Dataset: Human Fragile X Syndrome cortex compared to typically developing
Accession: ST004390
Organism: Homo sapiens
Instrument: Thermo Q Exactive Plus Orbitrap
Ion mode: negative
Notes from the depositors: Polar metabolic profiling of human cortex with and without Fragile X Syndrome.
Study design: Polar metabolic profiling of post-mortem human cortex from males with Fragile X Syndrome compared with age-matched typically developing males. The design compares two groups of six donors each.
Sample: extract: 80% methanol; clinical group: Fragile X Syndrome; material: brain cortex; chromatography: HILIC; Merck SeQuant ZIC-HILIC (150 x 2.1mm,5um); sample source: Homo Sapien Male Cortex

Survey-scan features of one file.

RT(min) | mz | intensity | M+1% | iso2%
9.11 | 325.115 | 3.4e4 | - | -
9.11 | 255.072 | 3.4e4 | - | -
9.12 | 343.020 | 2.0e5 | 10 | 4
9.13 | 428.027 | 3.1e5 | 16 | -
9.13 | 71.012 | 1.7e5 | - | -
9.13 | 186.040 | 1.4e5 | - | -
9.13 | 211.001 | 6.6e4 | - | -
9.13 | 152.995 | 4.8e4 | - | -
9.13 | 186.114 | 4.1e4 | - | -
9.13 | 344.039 | 3.4e4 | - | -
9.14 | 248.984 | 1.4e5 | - | -
9.14 | 445.092 | 7.4e4 | - | -
9.16 | 212.962 | 1.5e5 | - | -
9.16 | 118.050 | 6.2e4 | - | -
9.16 | 148.043 | 6.1e4 | - | -
9.16 | 162.957 | 5.8e4 | - | -
9.16 | 96.008 | 4.3e4 | - | -
9.16 | 93.016 | 3.7e4 | - | -
9.16 | 353.076 | 4.6e4 | - | -
9.16 | 513.123 | 3.6e4 | - | -
9.16 | 439.086 | 3.3e4 | - | -
9.18 | 487.100 | 2.9e5 | 17 | -
9.18 | 287.050 | 2.7e5 | - | -
9.18 | 323.029 | 1.8e5 | - | -
9.18 | 308.099 | 1.3e5 | - | -
9.18 | 304.044 | 1.3e5 | 23 | -
9.18 | 96.976 | 1.2e5 | - | -
9.18 | 326.961 | 1.0e5 | - | -
9.18 | 269.089 | 9.7e4 | - | -
9.18 | 224.023 | 8.6e4 | - | -
9.18 | 89.020 | 7.9e4 | - | -
9.18 | 445.052 | 7.6e4 | - | -
9.18 | 134.046 | 7.5e4 | - | -
9.18 | 174.064 | 5.9e4 | - | -
9.18 | 394.134 | 5.7e4 | 13 | -
9.18 | 254.034 | 5.5e4 | - | -
9.18 | 320.988 | 5.4e4 | - | -
9.18 | 429.058 | 5.3e4 | - | -
9.18 | 274.057 | 3.8e4 | - | -
9.18 | 580.123 | 3.7e4 | - | -
9.18 | 341.004 | 3.6e4 | - | -
9.18 | 201.016 | 3.5e4 | - | -
9.18 | 480.112 | 3.4e4 | - | -
9.19 | 278.088 | 8.1e4 | - | -
9.19 | 620.138 | 5.7e4 | 24 | -
9.19 | 446.118 | 4.7e4 | 18 | -
9.21 | 135.029 | 3.2e5 | - | -
9.21 | 106.040 | 2.2e5 | - | -
9.21 | 613.141 | 1.7e5 | - | -
9.21 | 326.026 | 1.1e5 | 12 | -
9.21 | 302.534 | 1.0e5 | - | -
9.21 | 215.067 | 7.5e4 | - | -
9.21 | 426.162 | 6.2e4 | 26 | -
9.21 | 174.113 | 5.6e4 | - | -
9.21 | 218.067 | 5.5e4 | - | -
9.21 | 268.086 | 4.8e4 | - | -
9.21 | 132.012 | 4.8e4 | - | -
9.21 | 192.988 | 3.8e4 | - | -
9.21 | 169.986 | 3.6e4 | - | -
9.21 | 322.045 | 2.5e5 | 20 | -
9.23 | 298.070 | 2.4e5 | - | -
9.23 | 154.011 | 2.3e5 | - | -
9.23 | 247.093 | 1.7e5 | 16 | -
9.23 | 287.038 | 7.6e4 | 11 | 9
9.23 | 78.965 | 5.2e4 | - | -
9.23 | 156.066 | 3.8e4 | - | -
9.23 | 474.147 | 3.7e4 | - | -
9.25 | 203.067 | 1.7e5 | - | -
9.25 | 243.098 | 1.3e5 | - | -
9.25 | 80.964 | 7.2e4 | - | -
9.25 | 124.039 | 3.6e4 | - | -
9.25 | 199.097 | 3.5e4 | - | -
9.26 | 230.114 | 3.5e5 | - | -
9.26 | 608.080 | 5.3e4 | - | -
9.26 | 614.144 | 4.3e4 | - | -
9.28 | 121.028 | 3.0e5 | - | -
9.28 | 99.007 | 2.7e5 | - | -
9.28 | 117.022 | 4.9e4 | - | -
9.28 | 628.057 | 4.8e4 | - | -
9.28 | 198.954 | 4.4e4 | - | -
9.30 | 162.040 | 3.0e5 | - | -
9.30 | 75.007 | 1.7e5 | - | -
9.30 | 166.014 | 9.1e4 | - | -
9.30 | 117.023 | 5.7e4 | - | -
9.30 | 295.031 | 4.0e4 | - | -
9.30 | 337.000 | 3.6e4 | - | -
9.31 | 251.004 | 8.0e4 | - | -
9.31 | 618.086 | 4.6e4 | - | -
9.31 | 343.992 | 3.8e4 | - | -
9.31 | 231.118 | 3.7e4 | - | -
9.33 | 144.029 | 2.8e5 | - | -
9.33 | 172.957 | 1.9e5 | - | -
9.33 | 74.992 | 1.2e5 | - | -
9.33 | 280.104 | 7.6e4 | 18 | -
9.33 | 328.981 | 7.3e4 | - | -
9.33 | 295.020 | 3.8e4 | - | -
9.35 | 132.867 | 1.1e5 | - | -
9.35 | 188.056 | 8.0e4 | - | -
9.35 | 127.050 | 7.9e4 | - | -
9.35 | 122.024 | 7.7e4 | - | -
9.35 | 107.049 | 6.0e4 | - | -
9.35 | 185.056 | 4.7e4 | - | -
9.35 | 119.034 | 3.7e4 | - | -
9.38 | 85.028 | 1.5e5 | - | -
9.38 | 242.078 | 8.0e4 | - | -
9.38 | 86.023 | 5.5e4 | - | -
9.38 | 121.049 | 3.7e4 | - | -
9.38 | 317.110 | 3.7e4 | - | -
9.38 | 113.034 | 3.6e4 | - | -
9.40 | 229.083 | 2.5e5 | 11 | -
9.40 | 154.946 | 1.0e5 | - | -
9.40 | 161.993 | 6.0e4 | - | -
9.40 | 342.071 | 5.4e4 | - | -
9.40 | 116.034 | 3.4e4 | - | -
9.40 | 233.078 | 3.8e5 | 9 | -
9.42 | 217.989 | 1.4e5 | - | -
9.42 | 303.013 | 1.3e5 | - | -
9.42 | 172.024 | 1.1e5 | - | -
9.42 | 246.968 | 5.2e4 | - | -
9.42 | 130.022 | 5.1e4 | - | -
9.42 | 150.055 | 5.1e4 | - | -
9.42 | 100.039 | 4.2e4 | - | -
9.42 | 154.014 | 4.0e4 | - | -
9.42 | 74.031 | 3.8e4 | - | -
9.42 | 273.157 | 3.7e4 | - | -
9.42 | 201.113 | 3.6e4 | - | -
9.43 | 295.967 | 5.1e4 | - | -
9.43 | 340.997 | 4.5e4 | - | -
9.45 | 168.990 | 3.0e5 | - | -
9.45 | 260.089 | 2.9e5 | 9 | -
9.45 | 275.125 | 2.1e5 | 16 | -
9.45 | 171.040 | 1.2e5 | - | -
9.45 | 221.012 | 9.9e4 | - | -
9.45 | 173.009 | 8.9e4 | - | -
9.45 | 203.001 | 5.9e4 | - | -
9.45 | 381.091 | 5.5e4 | - | -
9.45 | 243.027 | 5.3e4 | - | -
9.45 | 324.946 | 5.0e4 | - | -
9.45 | 173.067 | 4.1e4 | - | -
9.45 | 289.116 | 3.8e4 | - | -
9.45 | 290.100 | 9.3e4 | 17 | -
9.45 | 241.012 | 5.3e4 | - | -
9.47 | 115.075 | 2.8e5 | - | -
9.47 | 396.115 | 2.3e5 | 18 | -
9.47 | 281.031 | 1.4e5 | - | -
9.47 | 219.062 | 1.1e5 | - | -
9.47 | 202.119 | 6.0e4 | - | -
9.47 | 279.945 | 5.3e4 | - | -
9.47 | 204.051 | 4.9e4 | - | -
9.47 | 220.147 | 4.7e4 | - | -
9.47 | 190.035 | 4.6e4 | - | -
9.47 | 264.066 | 4.2e4 | - | -
9.47 | 482.129 | 3.6e4 | - | -
9.47 | 497.102 | 3.5e4 | - | -
9.47 | 126.055 | 3.4e4 | - | -
9.48 | 463.115 | 1.2e5 | 23 | -
9.48 | 234.913 | 7.9e4 | - | -
9.48 | 400.990 | 5.4e4 | - | -
9.48 | 265.050 | 4.6e4 | - | -
9.50 | 259.971 | 1.9e5 | - | -
9.50 | 111.008 | 1.1e5 | - | -
9.50 | 297.956 | 9.9e4 | - | -
9.50 | 361.018 | 5.6e4 | - | -
9.50 | 189.051 | 4.9e4 | - | -
9.50 | 252.924 | 4.8e4 | - | -
9.50 | 312.891 | 4.7e4 | - | -
9.50 | 140.005 | 4.5e4 | - | -
9.50 | 220.046 | 3.7e4 | - | -
9.50 | 276.084 | 3.7e4 | - | -
9.50 | 355.088 | 3.6e4 | - | -
9.50 | 399.904 | 3.5e4 | - | -
9.50 | 399.046 | 3.4e4 | - | -
9.50 | 253.050 | 1.5e5 | 9 | -
9.50 | 421.039 | 4.9e4 | - | -
9.50 | 399.010 | 4.9e4 | - | -
9.50 | 498.953 | 3.8e4 | - | -
9.52 | 357.948 | 9.1e4 | - | -
9.52 | 377.922 | 7.9e4 | - | -
9.52 | 266.968 | 6.2e4 | - | -
9.52 | 325.078 | 5.5e4 | 12 | -
9.52 | 439.086 | 4.5e4 | 13 | -
9.53 | 232.130 | 5.4e4 | - | -
9.53 | 429.021 | 3.7e4 | - | -
9.55 | 199.001 | 2.8e5 | - | -
9.55 | 330.953 | 3.8e4 | - | -
9.55 | 445.018 | 3.3e4 | - | -
9.55 | 231.027 | 1.1e5 | - | -
9.55 | 314.880 | 7.6e4 | - | -
9.55 | 296.978 | 4.6e4 | - | -
9.55 | 335.966 | 4.4e4 | - | -
9.55 | 500.931 | 4.1e4 | - | -
9.57 | 347.040 | 1.8e5 | 16 | -
9.57 | 209.030 | 1.4e5 | - | -
9.57 | 240.018 | 1.2e5 | - | -
9.57 | 455.912 | 6.0e4 | - | -
9.57 | 288.997 | 4.7e4 | - | -
9.57 | 307.007 | 3.9e4 | - | -
9.57 | 459.032 | 3.6e4 | - | -
9.57 | 359.056 | 3.0e5 | 15 | -
9.57 | 382.136 | 4.7e4 | 21 | -
9.59 | 260.024 | 2.6e5 | - | -
9.59 | 326.989 | 2.2e5 | - | -
9.59 | 209.012 | 1.1e5 | - | -
9.59 | 89.019 | 5.8e4 | - | -
9.59 | 480.113 | 4.2e4 | - | -
9.59 | 462.092 | 3.7e4 | - | -
9.62 | 300.040 | 9.2e4 | - | -
9.62 | 83.024 | 8.7e4 | - | -
9.62 | 239.034 | 5.9e4 | - | -
9.62 | 433.943 | 5.3e4 | - | -
9.62 | 241.039 | 4.6e4 | - | -
9.62 | 479.870 | 4.5e4 | - | -
9.62 | 241.181 | 4.4e4 | - | -
9.62 | 230.126 | 3.9e4 | - | -
9.62 | 672.939 | 3.8e4 | - | -
9.62 | 138.979 | 3.8e4 | - | -
9.62 | 189.131 | 3.7e4 | - | -
9.62 | 245.114 | 1.6e5 | 14 | -
9.64 | 457.888 | 2.0e5 | 9 | -
9.64 | 219.978 | 1.5e5 | - | -
9.64 | 201.051 | 9.2e4 | - | -
9.67 | 78.955 | 1.4e5 | - | -
9.67 | 78.935 | 6.1e4 | - | -
9.67 | 78.980 | 4.2e4 | - | -
9.67 | 362.051 | 8.2e4 | 11 | -
9.69 | 145.013 | 2.6e5 | - | -
9.69 | 96.965 | 2.2e5 | - | -
9.69 | 96.976 | 9.2e4 | - | -
9.69 | 194.936 | 8.8e4 | - | -
9.69 | 555.865 | 6.3e4 | - | -
9.69 | 196.894 | 3.6e4 | - | -
9.71 | 135.944 | 8.4e4 | - | -
9.71 | 231.135 | 7.1e4 | - | -
9.71 | 217.119 | 6.2e4 | - | -
9.71 | 152.926 | 6.0e4 | - | -
9.71 | 398.886 | 4.7e4 | - | -
9.71 | 514.825 | 4.6e4 | - | -
9.71 | 531.920 | 4.3e4 | - | -
9.72 | 232.902 | 3.9e4 | - | -
9.74 | 106.040 | 1.3e5 | - | -
9.74 | 610.800 | 1.1e5 | - | -
9.74 | 207.044 | 8.5e4 | - | -
9.74 | 120.011 | 8.4e4 | - | -
9.74 | 133.007 | 7.4e4 | - | -
9.74 | 478.922 | 6.6e4 | - | -
9.74 | 228.062 | 4.6e4 | - | -
9.74 | 426.819 | 3.7e4 | - | -
9.76 | 316.869 | 2.1e5 | - | -
9.76 | 412.883 | 1.3e5 | - | -
9.76 | 118.950 | 1.0e5 | - | -
9.76 | 216.916 | 6.6e4 | - | -
9.76 | 374.957 | 6.2e4 | - | -
9.76 | 266.088 | 5.3e4 | - | -
9.76 | 488.878 | 4.6e4 | - | -
9.76 | 110.999 | 4.6e4 | - | -
9.76 | 314.893 | 4.3e4 | - | -
9.76 | 121.049 | 3.4e4 | - | -
9.77 | 390.901 | 1.5e5 | - | -
9.77 | 554.779 | 5.2e4 | - | -
9.79 | 71.012 | 1.7e5 | - | -
9.79 | 136.948 | 1.6e5 | - | -
9.79 | 78.980 | 5.8e4 | - | -
9.79 | 513.823 | 5.4e4 | - | -
9.79 | 232.102 | 3.8e4 | - | -
9.81 | 314.906 | 3.7e5 | - | -
9.81 | 223.056 | 2.8e5 | - | -
9.81 | 78.954 | 1.5e5 | - | -
9.81 | 194.937 | 9.6e4 | - | -
9.81 | 235.076 | 6.9e4 | - | -
9.81 | 380.945 | 6.7e4 | - | -
9.81 | 103.002 | 6.3e4 | - | -
9.81 | 298.859 | 5.4e4 | - | -
9.81 | 308.058 | 5.4e4 | - | -
9.81 | 652.757 | 5.1e4 | 15 | 34
9.81 | 221.049 | 4.6e4 | - | -
9.81 | 288.131 | 4.4e4 | - | -
9.81 | 278.975 | 3.7e4 | - | -
9.81 | 413.871 | 3.4e4 | - | -
9.83 | 198.917 | 1.7e5 | - | -
9.83 | 552.959 | 4.4e4 | - | -
9.83 | 140.975 | 4.0e4 | - | -
9.83 | 222.058 | 4.0e4 | - | -
9.83 | 254.937 | 3.8e4 | - | -
9.84 | 436.828 | 1.7e5 | 7 | -
9.84 | 534.805 | 8.4e4 | - | -
9.84 | 508.933 | 5.9e4 | - | -
9.86 | 96.972 | 2.4e5 | - | -
9.86 | 412.870 | 2.0e5 | - | -
9.86 | 134.027 | 2.0e5 | - | -
9.86 | 96.959 | 1.9e5 | - | -
9.86 | 182.996 | 1.6e5 | - | -
9.86 | 133.007 | 1.5e5 | - | -
9.86 | 262.032 | 1.4e5 | - | -
9.86 | 276.980 | 9.2e4 | - | -
9.86 | 96.976 | 7.6e4 | - | -
9.86 | 164.115 | 5.2e4 | - | -
9.86 | 82.040 | 4.7e4 | - | -
9.86 | 199.133 | 4.6e4 | - | -
9.86 | 133.028 | 4.2e4 | - | -
9.86 | 148.043 | 3.4e4 | - | -
9.88 | 231.098 | 3.5e5 | - | -
9.88 | 121.028 | 3.2e5 | - | -
9.88 | 210.007 | 8.6e4 | - | -
9.88 | 260.125 | 7.1e4 | - | -
9.88 | 93.016 | 5.1e4 | - | -
9.88 | 410.956 | 4.7e4 | - | -
9.88 | 320.040 | 4.0e4 | - | -
9.88 | 74.989 | 3.4e4 | - | -
9.91 | 259.013 | 1.6e5 | - | -
9.91 | 243.042 | 5.7e4 | - | -
9.91 | 335.043 | 5.2e4 | - | -
9.91 | 83.024 | 4.8e4 | - | -
9.91 | 221.071 | 4.3e4 | - | -
9.91 | 108.019 | 4.2e4 | - | -
9.91 | 275.022 | 3.1e5 | - | -
9.91 | 238.977 | 2.9e5 | 3 | -
9.91 | 263.024 | 8.3e4 | - | -
9.91 | 237.980 | 7.5e4 | - | -
9.91 | 351.038 | 3.7e4 | - | -
9.93 | 96.965 | 1.4e5 | - | -
9.93 | 96.976 | 9.1e4 | - | -
9.93 | 409.146 | 9.1e4 | 21 | -
9.93 | 302.147 | 5.4e4 | - | -
9.93 | 153.091 | 5.1e4 | - | -
9.93 | 330.879 | 5.0e4 | - | -
9.93 | 263.033 | 4.9e4 | - | -
9.93 | 172.957 | 4.3e4 | - | -
9.93 | 434.865 | 4.2e4 | - | -
9.93 | 437.177 | 4.1e4 | - | -
9.93 | 220.146 | 4.0e4 | - | -
9.93 | 601.139 | 4.0e4 | - | -
9.93 | 121.050 | 3.9e4 | - | -
9.93 | 408.992 | 3.9e4 | - | -
9.93 | 623.100 | 3.8e4 | - | -
9.93 | 474.813 | 5.2e4 | - | -
9.95 | 135.017 | 2.7e5 | - | -
9.95 | 71.012 | 2.6e5 | - | -
9.95 | 72.992 | 1.3e5 | - | -
9.95 | 133.009 | 1.2e5 | - | -
9.95 | 423.161 | 9.7e4 | - | -
9.95 | 78.955 | 6.5e4 | - | -
9.95 | 341.019 | 5.5e4 | - | -
9.95 | 312.978 | 4.6e4 | - | -
9.95 | 349.022 | 4.2e4 | - | -
9.95 | 96.937 | 3.9e4 | - | -
9.95 | 395.130 | 3.6e4 | - | -
9.95 | 615.923 | 3.5e4 | - | -
9.95 | 238.906 | 3.4e4 | - | -
9.95 | 366.991 | 3.4e4 | - | -
9.95 | 194.996 | 3.3e4 | - | -
9.96 | 505.989 | 2.7e5 | - | -
9.96 | 356.862 | 5.7e4 | - | -
9.96 | 431.039 | 5.2e4 | - | -
9.96 | 232.990 | 5.1e4 | - | -
9.98 | 402.995 | 1.6e5 | 11 | -
9.98 | 179.046 | 8.9e4 | - | -
9.98 | 274.025 | 8.8e4 | - | -
9.98 | 494.000 | 5.3e4 | - | -
9.98 | 336.070 | 4.3e4 | - | -
9.98 | 435.055 | 1.2e5 | 21 | -
9.98 | 449.078 | 1.0e5 | 15 | -
9.98 | 579.074 | 6.8e4 | - | -
9.98 | 527.958 | 5.5e4 | - | -
9.98 | 271.023 | 3.6e4 | - | -
10.00 | 337.078 | 2.3e5 | - | -
10.00 | 316.954 | 1.7e5 | - | -
10.00 | 127.003 | 1.6e5 | - | -
10.00 | 398.955 | 1.4e5 | - | -
10.00 | 394.846 | 9.8e4 | - | -
10.00 | 256.910 | 9.6e4 | - | -
10.00 | 238.899 | 8.2e4 | - | -
10.00 | 89.026 | 8.1e4 | - | -
10.00 | 297.019 | 7.9e4 | - | -
10.00 | 549.063 | 6.6e4 | - | -
10.00 | 434.851 | 6.4e4 | - | -
10.00 | 336.887 | 6.2e4 | - | -
10.00 | 105.018 | 5.4e4 | - | -
10.00 | 256.917 | 5.3e4 | - | -
10.00 | 336.876 | 4.5e4 | - | -
10.00 | 394.996 | 4.0e4 | - | -
10.00 | 196.894 | 3.9e4 | - | -
10.00 | 351.074 | 3.8e4 | - | -
10.00 | 144.066 | 3.4e4 | - | -
10.01 | 265.148 | 1.4e5 | 16 | -
10.01 | 377.053 | 8.9e4 | - | -
10.03 | 314.880 | 3.9e5 | - | -
10.03 | 325.184 | 3.8e5 | 21 | -
10.03 | 297.153 | 1.7e5 | - | -
10.03 | 199.001 | 1.6e5 | - | -
10.03 | 170.996 | 1.4e5 | - | -
10.03 | 287.029 | 9.9e4 | - | -
10.03 | 661.074 | 6.9e4 | 25 | -
10.03 | 291.012 | 5.6e4 | - | -
10.03 | 266.968 | 5.2e4 | - | -
10.03 | 315.958 | 5.0e4 | - | -
10.03 | 315.880 | 4.7e4 | - | -
10.03 | 110.974 | 3.9e4 | - | -
10.03 | 376.057 | 3.6e4 | - | -
10.03 | 296.870 | 1.4e5 | - | -
10.03 | 446.977 | 1.2e5 | - | -
